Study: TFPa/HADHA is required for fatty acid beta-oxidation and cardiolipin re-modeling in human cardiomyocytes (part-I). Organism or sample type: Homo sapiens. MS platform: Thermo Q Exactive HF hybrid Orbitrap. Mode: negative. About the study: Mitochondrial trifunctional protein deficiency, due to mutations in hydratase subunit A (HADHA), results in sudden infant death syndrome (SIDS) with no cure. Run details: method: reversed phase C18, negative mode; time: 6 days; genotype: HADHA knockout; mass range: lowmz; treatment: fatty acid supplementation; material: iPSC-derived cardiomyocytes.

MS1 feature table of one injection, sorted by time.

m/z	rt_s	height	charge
830.4809	231	1.3e5	-
827.5068	231	3.5e5	1
211.2284	231	1.8e5	-
813.4911	231	1.2e5	1
525.3799	232	9.5e5	1
212.0188	232	7.7e5	1
212.1340	232	5.5e5	1
877.5222	232	4.7e5	1
851.5316	232	2.4e5	1
863.5071	232	2.3e5	1
853.4788	232	1.5e5	1
198.8799	232	1.3e5	-
539.3956	233	8.0e5	1
134.8935	233	6.0e5	-
881.5216	233	2.3e5	1
880.4967	233	1.9e5	-
515.3514	233	1.3e5	-
769.5035	233	7.0e5	1
136.8905	234	2.3e5	-
853.5226	235	8.8e5	1
829.4781	235	2.6e5	-
461.3642	235	1.3e5	-
192.8797	235	6.4e5	-
839.5065	235	3.6e5	1
192.8853	235	3.5e5	-
193.1305	235	3.0e5	-
193.1361	235	1.6e5	-
115.0290	235	1.3e5	-
658.4005	235	1.2e5	-
442.3982	236	3.5e5	1
215.8996	236	1.6e5	-
208.3499	236	1.4e5	-
212.0143	236	4.3e5	-
437.4000	236	3.4e5	1
694.5041	236	2.5e5	1
114.9350	236	2.2e5	-
907.5355	236	2.1e5	-
211.2255	236	1.7e5	-
856.4966	236	1.2e5	-
537.3801	237	7.5e5	1
367.2440	237	5.0e5	1
136.8905	237	2.4e5	-
146.9649	237	1.9e5	-
809.5379	237	1.6e5	1
523.3641	237	4.5e5	1
212.0900	237	4.2e5	-
211.2292	238	1.7e5	-
212.9246	238	1.5e5	-
807.5042	238	7.9e5	1
212.1343	238	5.2e5	-
118.0399	238	5.0e5	-
832.5139	238	1.3e5	-
763.5139	238	1.3e5	-
212.0184	239	8.1e5	-
939.5232	239	8.1e5	1
459.3271	239	3.1e5	1
925.5084	239	2.8e5	1
214.3798	239	2.5e5	-
957.4460	239	2.3e5	1
847.5499	239	1.5e5	-
214.3863	239	1.3e5	-
214.6308	239	1.3e5	-
590.4199	239	4.9e5	1
915.4787	239	1.6e5	1
345.1372	239	1.3e5	-
693.4719	240	2.6e5	1
509.3847	241	1.3e5	-
782.4991	241	4.4e5	1
114.9350	241	2.3e5	-
523.4002	241	2.1e5	-
214.0799	242	6.4e5	-
983.4610	242	5.5e5	1
897.4603	242	3.6e5	1
220.8837	242	3.4e5	-
220.8906	242	1.8e5	-
221.1346	242	1.7e5	-
215.8961	242	1.4e5	-
297.2435	242	1.2e5	-
450.3152	243	6.8e5	-
139.0059	243	4.0e5	-
592.4354	243	2.9e5	1
211.2291	243	2.8e5	-
212.9251	243	2.6e5	-
339.2001	243	1.4e5	-
965.5386	243	8.2e5	1
733.5513	243	6.5e5	1
115.9195	243	6.3e5	-
951.5229	243	2.6e5	-
325.3112	243	2.2e5	-
941.4940	243	1.4e5	-
303.2330	243	1.3e5	-
122.9683	243	1.3e5	-
212.0208	244	6.3e5	-
719.5351	244	1.5e5	-
165.0399	244	9.2e5	-
141.0001	244	5.8e5	-
910.5548	244	3.3e5	-
212.9276	244	1.8e5	-
240.0587	244	1.8e5	-
241.0561	244	1.7e5	-
211.2265	244	1.7e5	-
212.0523	244	1.4e5	-
212.1307	245	9.1e5	1
223.0278	245	4.2e5	-
313.0784	245	3.4e5	1
803.1982	245	3.0e5	1
166.0396	245	1.4e5	-
135.8937	245	1.2e5	-
808.5145	245	6.4e5	1
720.4915	245	1.6e5	-
666.4514	245	1.2e5	-
909.5513	246	6.4e5	-
212.0154	246	6.2e5	-
132.0192	246	4.9e5	-
911.5573	246	1.4e5	-
769.5038	246	7.2e5	1
212.0187	246	7.2e5	-
115.9195	246	6.7e5	-
721.5032	246	5.8e5	1
719.4882	246	4.0e5	-
941.5387	246	3.7e5	1
107.0238	246	1.8e5	-
847.5509	246	1.8e5	-
345.3162	246	1.6e5	-
675.3907	246	1.3e5	-
212.1344	247	4.9e5	-
116.9273	247	6.7e5	-
156.0557	247	1.5e5	-
212.0966	247	1.3e5	-
115.9195	248	7.2e5	-
142.0400	248	2.1e5	-
116.0242	248	2.1e5	-
508.3497	248	2.0e5	1
481.3310	248	1.7e5	1
806.4973	248	1.6e5	-
784.5147	249	8.7e5	1
120.0555	249	4.5e5	-
745.5497	249	3.5e5	1
795.5193	249	2.9e5	1
211.2274	249	2.1e5	-
212.9269	249	2.0e5	-
736.5149	249	3.8e5	1
393.2954	250	2.0e5	-
461.3639	250	1.3e5	-
121.0395	250	2.4e5	-
136.8905	250	2.1e5	-
258.2518	250	1.6e5	-
805.4772	250	1.6e5	-
786.5238	250	1.5e5	-
586.3275	250	1.4e5	-
561.3048	250	1.3e5	-
171.1381	250	1.3e5	-
815.5067	250	1.2e5	-
451.3105	250	1.2e5	-
657.2035	251	3.3e5	1
829.5225	251	2.7e5	1
114.9350	251	2.6e5	-
210.0591	251	2.2e5	-
253.2171	251	1.8e5	-
186.8797	251	1.8e5	-
188.9710	251	1.5e5	-
141.0522	251	1.4e5	-
212.0518	251	1.4e5	-
212.0156	251	7.1e5	1
433.3354	251	6.2e5	1
501.3800	251	5.5e5	1
930.3532	251	5.4e5	1
202.9868	251	3.0e5	-
112.9844	251	2.8e5	-
119.9457	251	2.6e5	-
393.2848	251	2.4e5	-
122.0348	251	2.3e5	-
288.0308	251	1.8e5	-
208.3504	251	1.7e5	-
451.4158	251	1.7e5	-
103.0431	251	1.7e5	-
672.4164	251	1.4e5	-
389.2909	251	1.4e5	-
359.1533	251	1.3e5	-
559.3079	251	1.2e5	-
111.0188	251	1.2e5	-
166.0320	251	1.2e5	-
220.9706	251	1.2e5	-
394.2631	252	6.3e5	1
139.0059	252	4.8e5	-
331.2674	252	4.4e5	1
144.0556	252	3.3e5	-
766.5044	252	3.2e5	1
199.1698	252	2.0e5	-
133.0395	252	1.4e5	-
294.1795	252	1.2e5	-
383.1745	252	1.2e5	-
771.5195	252	5.9e5	1
843.5405	252	5.5e5	1
871.5344	252	3.9e5	1
867.5400	252	1.2e5	-
272.0961	252	1.2e5	-
123.0552	252	1.5e5	-
445.3689	253	5.0e5	1
1179.7381	253	6.7e5	1
212.0523	253	1.3e5	-
873.4607	254	7.3e5	1
792.5190	254	3.0e5	1
135.0347	254	1.9e5	-
855.5380	254	6.4e5	1
141.0001	254	4.9e5	-
193.3836	254	3.1e5	-
841.5222	254	2.5e5	1
212.0555	254	2.3e5	-
193.3892	254	1.8e5	-
198.0587	254	1.8e5	-
869.5562	255	9.0e5	1
212.0200	255	7.9e5	-
831.4939	255	1.5e5	-
193.6346	255	1.4e5	-
212.9263	256	2.1e5	-
211.2299	256	1.5e5	-
212.0153	257	5.8e5	-
798.5315	258	5.0e5	-
114.9350	258	2.0e5	-
762.5304	258	5.0e5	1
417.3376	258	2.8e5	1
133.0508	258	1.3e5	-
508.3498	258	1.7e5	-
942.5414	258	1.4e5	-
368.2469	258	1.3e5	-
941.5381	258	1.3e5	-
116.9333	258	1.2e5	-
212.1338	259	6.5e5	-
146.9649	259	4.9e5	-
909.5508	259	2.9e5	1
785.5179	259	2.3e5	-
832.5717	259	1.4e5	-
758.4991	259	1.4e5	-
481.3307	259	1.4e5	-
891.5238	259	1.2e5	-
747.5672	260	5.2e5	1
212.0556	260	2.5e5	-
114.9350	261	2.1e5	-
443.3529	261	1.3e5	-
146.0349	261	1.3e5	-
507.3722	262	6.6e5	1
118.0398	262	4.7e5	-
521.3850	262	3.6e5	1
734.4990	262	3.3e5	1
823.5510	262	1.8e5	-
461.3641	262	1.6e5	-
764.5012	262	1.2e5	-
779.5931	262	1.2e5	-
134.8935	263	9.2e5	-
917.5391	263	3.6e5	1
856.5091	263	2.8e5	1
136.8905	263	2.5e5	-
710.4778	263	1.8e5	1
122.0348	263	1.7e5	-
208.8837	263	1.4e5	-
105.0445	263	1.3e5	-
212.1333	263	7.2e5	-
171.1018	263	1.4e5	-
695.4668	263	1.3e5	-
838.5620	264	7.5e5	1
120.0555	264	4.5e5	-
824.5480	264	2.4e5	1
139.0059	264	3.5e5	-
302.0886	264	2.5e5	-
272.0963	264	1.3e5	-
212.0181	264	8.7e5	-
967.5546	264	4.3e5	1
212.0524	264	1.6e5	-
208.3519	264	1.5e5	-
212.0859	265	9.0e5	-
465.3266	265	1.4e5	-
255.0725	265	1.2e5	-
212.1287	265	8.0e5	1
525.4637	265	1.8e5	1
985.4765	266	8.3e5	1
325.1842	266	3.2e5	-
539.4795	266	3.1e5	1
311.1688	266	1.9e5	-
885.0587	266	1.8e5	-
221.3877	266	7.4e5	2
221.3946	266	3.8e5	2
221.6385	266	3.7e5	-
221.6455	266	2.0e5	-
777.5774	267	2.6e5	1
987.4806	268	1.5e5	-
577.4148	268	1.5e5	-
465.4313	268	1.9e5	-
703.5524	268	1.8e5	1
135.0347	268	1.7e5	-
886.0659	268	1.6e5	-
208.3536	268	1.5e5	-
821.4289	268	1.4e5	-
839.5635	268	7.6e5	-
736.4931	268	3.5e5	1
211.2272	268	2.2e5	-
672.4162	268	1.4e5	-
824.5471	269	3.8e5	-
304.2458	269	1.8e5	-
303.2329	269	1.6e5	-
215.8963	269	1.5e5	-
850.5614	269	3.8e5	1
282.2521	269	2.5e5	-
801.5497	269	2.3e5	-
671.4666	269	1.4e5	-
658.4008	269	1.3e5	-
832.5128	270	2.4e5	-
159.0665	270	2.0e5	-
145.0508	270	1.9e5	-
142.0400	270	1.8e5	-
434.3382	270	1.3e5	-
123.0552	270	1.3e5	-
825.5674	270	7.3e5	-
445.3690	270	2.6e5	-
403.3065	270	1.7e5	-
420.3230	270	1.5e5	-
847.4446	271	7.6e5	1
344.1354	271	7.2e5	1
121.0395	271	1.9e5	-
186.8797	271	1.6e5	-
829.5227	271	1.5e5	-
858.5272	271	4.4e5	1
943.5537	271	1.5e5	-
473.2824	271	1.4e5	-
165.0400	272	6.9e5	-
223.0278	272	6.2e5	-
878.2175	272	3.2e5	1
877.2161	272	3.1e5	-
240.0585	272	2.9e5	-
241.0563	272	2.4e5	-
202.9868	272	1.8e5	-
297.0468	272	1.8e5	-
297.2436	272	1.5e5	-
794.5351	272	2.1e5	-
369.1590	273	1.2e5	-
908.5645	273	1.4e5	-
871.5719	274	6.7e5	1
873.5485	274	2.4e5	1
845.5565	274	1.8e5	1
105.0445	274	1.2e5	-
134.8935	274	7.0e5	-
114.9350	274	2.1e5	-
148.0505	274	1.3e5	-
136.0505	274	1.3e5	-
816.5322	274	1.3e5	-
171.0665	274	1.2e5	-
212.0153	275	6.9e5	-
808.5129	275	5.0e5	1
211.2272	275	2.6e5	-
139.0059	275	2.3e5	-
212.9269	275	2.3e5	-
157.0509	275	2.1e5	-
121.0283	275	1.4e5	-
212.1000	275	1.3e5	-
212.0505	275	1.3e5	-
736.4937	275	5.7e5	1
120.0555	275	4.5e5	-
132.0555	275	3.0e5	-
367.2440	275	2.4e5	-
797.5350	276	8.8e5	1
808.5729	276	3.3e5	1
136.8905	276	2.5e5	-
795.5395	276	1.4e5	-
829.5708	276	3.0e5	-
212.0590	277	3.5e5	-
897.5887	277	2.5e5	1
737.5384	277	4.0e5	1
816.5688	277	3.1e5	-
712.4931	277	1.4e5	1
190.3955	277	3.9e5	-
789.5443	277	2.9e5	1
843.5862	277	2.6e5	1
801.5498	277	2.5e5	-
821.5565	277	2.4e5	-
190.4010	277	2.1e5	-
616.4715	277	1.7e5	-
694.4817	277	1.7e5	-
190.6465	277	1.6e5	-
777.5570	278	5.4e5	-
212.1342	280	5.3e5	-
891.5817	280	1.2e5	-
208.3536	280	1.5e5	-
212.0651	281	8.7e5	-
212.0556	281	2.1e5	-
211.2291	281	1.7e5	-
212.9250	281	1.6e5	-
864.5759	281	4.2e5	1
136.8905	281	4.0e5	-
841.5804	281	3.1e5	-
135.8937	281	1.6e5	-
215.8960	281	1.5e5	-
494.3611	281	1.3e5	-
155.0704	281	1.2e5	-
827.5648	281	1.2e5	-
294.1793	282	1.9e5	-
473.2826	282	1.8e5	-
383.1745	282	1.8e5	-
465.3265	282	1.4e5	-
477.3441	282	1.2e5	-
212.0526	282	1.2e5	-
